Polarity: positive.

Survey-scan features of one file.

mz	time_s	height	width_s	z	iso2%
521.474	1066	3.3e1	6	-	-
507.462	1066	3.2e1	7	-	-
242.921	1066	2.6e1	4	-	-
466.440	1066	2.3e1	5	-	-
772.710	1066	2.3e1	4	-	-
1285.769	1066	1.3e1	4	-	-
586.528	1066	6.3e1	5	-	-
549.511	1066	5.4e1	6	-	-
556.580	1066	4.9e1	3	-	-
732.727	1066	4.6e1	4	-	-
599.516	1066	4.4e1	5	-	-
584.506	1066	3.5e1	5	-	-
731.708	1066	3.1e1	6	-	-
575.524	1067	5.9e1	4	-	-
520.480	1067	5.7e1	5	-	-
629.570	1067	5.3e1	3	-	-
469.929	1067	5.1e1	5	-	-
533.469	1067	5.0e1	5	-	-
716.687	1067	5.0e1	8	-	-
523.506	1067	4.7e1	3	-	-
498.501	1067	3.9e1	7	-	-
497.485	1067	2.7e1	7	-	-
483.480	1067	2.1e1	3	-	-
656.600	1067	6.8e1	7	-	-
641.581	1067	5.6e1	4	-	-
612.629	1067	5.5e1	7	-	-
558.494	1067	4.7e1	6	-	-
653.671	1067	4.4e1	3	-	-
519.462	1067	3.9e1	16	-	-
525.505	1067	3.9e1	6	-	-
569.463	1067	3.3e1	4	-	-
145.986	1067	2.0e1	2	-	-
243.942	1067	1.5e1	3	-	-
526.523	1068	6.7e1	9	1	-
661.644	1068	5.2e1	6	-	-
559.501	1068	3.6e1	6	-	-
404.799	1069	6.3e1	4	-	-
104.506	1069	4.8e1	2	-	-
462.819	1070	6.8e1	3	-	-
103.506	1070	5.4e1	3	-	-
139.925	1070	5.1e1	3	-	-
420.794	1070	5.6e1	3	-	-
375.799	1070	5.3e1	4	-	-
165.983	1071	5.9e1	5	-	-
239.889	1071	5.6e1	6	-	-
163.993	1071	3.5e1	6	-	-
163.989	1071	3.9e1	7	-	-
160.957	1071	1.2e1	3	-	-
274.861	1072	6.2e1	4	-	-
434.726	1073	3.0e1	5	-	-
158.006	1073	2.1e1	4	-	-
325.820	1073	2.0e1	4	-	-
133.928	1074	7.1e1	2	-	-
294.862	1074	5.3e1	5	-	-
110.520	1074	4.7e1	13	-	-
117.934	1074	2.4e1	7	-	-
321.883	1074	2.0e1	6	-	-
122.968	1074	1.5e1	4	-	-
166.977	1074	1.5e1	4	-	-
169.978	1075	6.9e1	11	-	-
156.968	1075	6.1e1	9	-	-
112.018	1075	4.6e1	6	-	-
447.752	1075	1.5e1	4	-	-
121.958	1075	1.3e1	3	-	-
304.889	1075	5.1e1	5	-	-
117.938	1075	3.2e1	5	-	-
318.790	1075	2.1e1	6	-	-
480.729	1075	1.6e1	6	-	-
376.793	1075	1.3e1	4	-	-
408.789	1076	6.9e1	4	-	-
171.993	1076	6.2e1	17	-	-
151.947	1076	2.8e1	7	-	-
406.784	1076	2.4e1	4	-	-
131.969	1076	2.2e1	7	-	-
409.782	1076	1.5e1	7	-	-
180.990	1076	1.5e1	6	-	-
145.939	1076	4.8e1	7	-	-
127.456	1076	2.2e1	14	-	-
488.739	1076	1.2e1	6	-	-
115.963	1077	4.4e1	9	-	-
146.978	1077	3.5e1	7	-	-
576.664	1077	2.1e1	4	-	-
185.915	1077	2.0e1	3	-	-
414.742	1077	6.3e1	10	-	-
459.745	1077	1.9e1	2	-	-
206.435	1077	1.7e1	4	-	-
145.984	1077	1.5e1	3	-	-
127.967	1077	1.4e1	5	-	-
144.986	1078	4.5e1	6	-	-
309.844	1078	3.7e1	4	-	-
451.786	1078	3.1e1	5	-	-
173.957	1078	1.7e1	4	-	-
133.973	1078	2.9e1	11	-	-
134.475	1078	2.3e1	7	-	-
241.392	1078	1.8e1	4	-	-
238.943	1078	1.6e1	6	-	-
385.825	1079	7.2e1	11	-	-
310.848	1079	6.9e1	11	-	-
223.912	1079	2.9e1	6	-	-
173.948	1079	1.4e1	7	-	-
174.450	1079	1.2e1	3	-	-
185.960	1079	6.7e1	7	-	-
210.923	1079	5.3e1	9	-	-
332.869	1079	2.8e1	6	-	-
503.753	1079	2.6e1	7	-	-
379.863	1079	1.7e1	5	-	-
387.828	1080	2.5e1	6	-	-
620.661	1080	1.3e1	4	-	-
165.446	1080	6.0e1	7	-	-
276.891	1080	2.0e1	5	-	-
421.781	1080	1.8e1	5	-	-
502.742	1080	1.8e1	5	-	-
443.767	1080	1.2e1	5	-	-
109.020	1081	2.2e1	12	-	-
291.861	1081	1.4e1	4	-	-
125.470	1081	3.4e1	11	-	-
195.921	1081	1.8e1	5	-	-
220.877	1081	1.5e1	4	-	-
156.963	1082	3.2e1	5	-	-
183.985	1082	2.6e1	6	-	-
256.882	1082	2.2e1	7	-	-
295.886	1082	1.4e1	5	-	-
439.762	1082	1.6e1	5	-	-
103.955	1082	1.5e1	7	-	-
203.393	1082	1.3e1	7	-	-
174.955	1082	1.1e1	3	-	-
363.787	1083	2.9e1	7	-	-
335.875	1083	2.1e1	6	-	-
332.875	1083	2.1e1	7	-	-
574.677	1083	1.2e1	6	-	-
149.953	1083	4.4e1	5	-	-
230.888	1083	2.2e1	5	-	-
138.995	1083	1.9e1	4	-	-
377.790	1083	1.7e1	4	-	-
117.963	1083	1.3e1	9	-	-
114.968	1084	7.0e1	15	-	-
206.434	1084	1.1e1	5	-	-
249.390	1084	2.2e1	7	-	-
152.992	1084	1.2e1	4	-	-
142.965	1085	7.2e1	7	-	-
304.890	1085	2.4e1	3	-	-
293.847	1085	7.2e1	9	-	-
115.969	1085	5.4e1	11	-	-
408.784	1085	3.5e1	10	-	-
503.746	1085	1.9e1	2	-	-
108.962	1085	1.2e1	10	-	-
338.842	1086	5.4e1	10	-	-
415.760	1086	2.7e1	8	-	-
136.463	1086	1.4e1	5	-	-
263.868	1087	3.7e1	4	-	-
259.888	1087	3.4e1	3	-	-
236.952	1087	2.5e1	2	-	-
153.941	1087	1.9e1	6	-	-
339.828	1087	1.5e1	4	-	-
184.986	1087	2.2e1	4	-	-
134.477	1087	1.4e1	5	-	-
103.957	1087	1.3e1	5	-	-
155.980	1088	1.5e1	3	-	-
143.962	1088	4.4e1	4	-	-
112.017	1089	1.9e1	7	-	-
156.972	1089	2.5e1	5	-	-
410.767	1089	2.2e1	3	-	-
210.919	1090	2.5e1	5	-	-
149.951	1091	3.6e1	4	-	-
275.892	1091	3.1e1	4	-	-
263.864	1091	2.9e1	3	-	-
151.944	1091	1.4e1	5	-	-
140.957	1091	1.6e1	4	-	-
139.962	1092	5.6e1	10	-	-
143.958	1092	4.1e1	4	-	-
107.956	1093	1.1e1	5	-	-
310.847	1093	3.1e1	6	-	-
149.951	1093	1.8e1	5	-	-
195.918	1093	1.7e1	4	-	-
159.969	1094	6.2e1	14	-	-
334.867	1094	2.8e1	6	-	-
156.968	1094	2.2e1	7	-	-
363.795	1094	2.1e1	5	-	-
131.931	1095	1.5e1	7	-	-
259.882	1095	2.0e1	5	-	-
153.944	1095	2.0e1	5	-	-
145.935	1097	5.1e1	9	-	-
111.969	1097	3.3e1	4	-	-
117.933	1097	2.2e1	6	-	-
304.891	1097	1.2e1	8	-	-
293.846	1098	2.6e1	6	-	-
408.779	1098	2.2e1	4	-	-
234.951	1099	2.6e1	6	-	-
139.963	1099	5.0e1	4	-	-
117.940	1100	3.5e1	4	-	-
149.954	1100	1.5e1	2	-	-
131.969	1100	1.4e1	6	-	-
142.964	1101	4.6e1	6	-	-
386.833	1101	1.2e1	4	-	-
303.887	1102	1.4e1	7	-	-
143.959	1103	4.4e1	13	-	-
338.844	1103	3.3e1	3	-	-
210.920	1103	1.4e1	4	-	-
338.851	1104	3.1e1	3	-	-
111.974	1105	2.9e1	6	-	-
